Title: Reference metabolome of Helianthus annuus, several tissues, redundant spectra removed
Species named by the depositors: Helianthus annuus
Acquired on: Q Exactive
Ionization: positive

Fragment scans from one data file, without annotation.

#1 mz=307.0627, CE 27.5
(261.031 100)
(219.020 15)
(243.020 14)
(177.010 10)
(119.019 4)
(101.009 4)
(158.999 3)
(201.010 3)
(284.047 3)
(225.009 2)
(217.041 2)
(262.032 2)
(140.988 1)

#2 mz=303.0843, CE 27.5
(114.893 100)
(303.084 27)
(112.896 19)
(94.930 15)
(226.973 10)
(202.891 7)
(70.066 6)
(96.928 6)
(284.838 6)
(206.777 4)
(84.081 4)
(82.953 3)

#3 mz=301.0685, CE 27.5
(112.896 100)
(94.930 24)
(226.972 16)
(176.935 9)
(285.181 8)
(50.944 7)
(97.090 7)
(109.996 7)

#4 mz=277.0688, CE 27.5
(119.019 100)
(101.009 97)
(121.017 78)
(133.034 71)
(216.906 70)
(94.930 69)
(161.029 63)
(157.036 50)
(118.087 48)
(173.030 46)
(158.040 45)
(103.007 44)
(147.031 43)
(145.034 43)

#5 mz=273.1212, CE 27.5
(156.042 100)
(112.053 4)
(74.097 3)
(130.063 3)

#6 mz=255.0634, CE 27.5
(94.930 100)
(255.063 82)
(176.936 65)
(112.897 46)

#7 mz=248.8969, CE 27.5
(94.930 100)
(206.886 22)
(248.897 17)
(150.920 3)

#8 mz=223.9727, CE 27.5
(223.972 100)
(94.930 52)
(205.962 22)
(82.075 21)

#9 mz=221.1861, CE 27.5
(104.107 100)
(60.082 5)

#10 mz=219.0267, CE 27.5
(71.102 100)
(151.436 52)
(54.185 52)

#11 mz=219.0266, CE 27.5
(69.795 100)
(69.799 62)
(114.959 37)
(159.589 29)

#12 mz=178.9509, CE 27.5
(161.060 100)
(84.081 99)
(94.930 68)
(70.066 65)
(147.044 62)
(133.065 44)
(133.035 40)
(60.082 35)
(98.060 34)
(67.055 33)
(68.050 33)
(152.070 33)

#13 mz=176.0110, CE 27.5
(132.021 100)
(176.011 21)
(134.036 1)
(124.113 1)

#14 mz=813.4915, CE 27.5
(813.491 100)
(184.074 5)
(95.050 2)
(535.267 2)
(86.097 2)
(93.070 2)
(443.507 2)
(776.358 2)
(397.661 2)
(527.297 2)
(151.053 1)

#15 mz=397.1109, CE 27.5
(397.111 100)
(163.040 2)
(98.976 2)
(353.087 2)
(252.981 1)
(84.081 1)
(95.956 1)
(177.199 1)
(291.887 1)
(90.906 1)

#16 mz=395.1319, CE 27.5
(395.132 100)
(98.976 3)
(70.066 3)
(74.061 3)
(162.041 2)
(263.089 2)
(56.966 2)
(116.986 2)
(97.029 1)
(233.150 1)
(85.029 1)
(110.976 1)
(133.017 1)
(128.888 1)
